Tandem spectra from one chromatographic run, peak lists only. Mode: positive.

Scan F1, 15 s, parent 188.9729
BIG PEAKS [above 50% of base peak]	84.0817
MID-SIZE PEAKS [10-50%]	130.0858 144.1375
SMALL PEAKS [below 10%]	85.0851

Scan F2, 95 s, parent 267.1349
BIG PEAKS [above 50% of base peak]	152.0560
MID-SIZE PEAKS [10-50%]	120.0434 120.0796
SMALL PEAKS [below 10%]	110.0358 135.0288 150.0773 153.0419

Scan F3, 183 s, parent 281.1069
BIG PEAKS [above 50% of base peak]	123.0788
MID-SIZE PEAKS [10-50%]	120.0814 281.1072
SMALL PEAKS [below 10%]	122.0714 124.0822 165.0776

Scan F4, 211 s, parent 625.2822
BIG PEAKS [above 50% of base peak]	622.0291
MID-SIZE PEAKS [10-50%]	540.0059 623.0315
SMALL PEAKS [below 10%]	558.0176

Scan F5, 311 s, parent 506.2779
BIG PEAKS [above 50% of base peak]	355.2627
MID-SIZE PEAKS [10-50%]	356.2659 373.2739 413.2675
SMALL PEAKS [below 10%]	213.1619 245.1533 337.2520 374.2769

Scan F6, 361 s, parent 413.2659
BIG PEAKS [above 50% of base peak]	413.2679
MID-SIZE PEAKS [10-50%]	159.1147 323.0908 351.0857 411.2603
SMALL PEAKS [below 10%]	91.0527 95.0882 107.0849 121.1003 123.1167 133.0995 143.0835 145.1027 147.1172 151.1146 161.1322 167.0694 171.1169 173.1294 175.1469 215.1765 291.0647 295.0956 308.0673 355.2691 356.2600 357.2784 395.2928

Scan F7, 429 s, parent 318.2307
BIG PEAKS [above 50% of base peak]	95.0861 107.0851 121.1019 133.1008
MID-SIZE PEAKS [10-50%]	79.0562 105.0696 109.1008 119.0863 128.9855 135.1158 147.1146 161.1302 309.1743

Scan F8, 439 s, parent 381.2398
BIG PEAKS [above 50% of base peak]	337.2032
MID-SIZE PEAKS [10-50%]	112.9998 169.0255 319.1955 338.2071 355.2148
SMALL PEAKS [below 10%]	81.0706 95.0839 123.1178 351.1818 356.2169

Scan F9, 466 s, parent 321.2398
BIG PEAKS [above 50% of base peak]	321.2415
SMALL PEAKS [below 10%]	95.0852 123.1157 135.1159

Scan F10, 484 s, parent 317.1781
BIG PEAKS [above 50% of base peak]	317.1786
MID-SIZE PEAKS [10-50%]	110.9761
SMALL PEAKS [below 10%]	95.0860 109.1029 128.9861 245.0945 279.1216 297.1438

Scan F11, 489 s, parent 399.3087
BIG PEAKS [above 50% of base peak]	399.3050
MID-SIZE PEAKS [10-50%]	311.2957
SMALL PEAKS [below 10%]	188.1049 342.1768

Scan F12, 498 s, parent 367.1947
BIG PEAKS [above 50% of base peak]	367.1945
SMALL PEAKS [below 10%]	97.9681 105.0013 141.0272 197.0494 227.0609 277.1170

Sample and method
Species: Mus musculus
Mass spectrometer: maXis
Preparation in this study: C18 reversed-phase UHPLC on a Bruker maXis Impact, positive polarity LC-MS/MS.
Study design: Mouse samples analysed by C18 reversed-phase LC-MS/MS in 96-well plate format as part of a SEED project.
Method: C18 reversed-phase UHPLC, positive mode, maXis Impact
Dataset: SEED - select analysis files
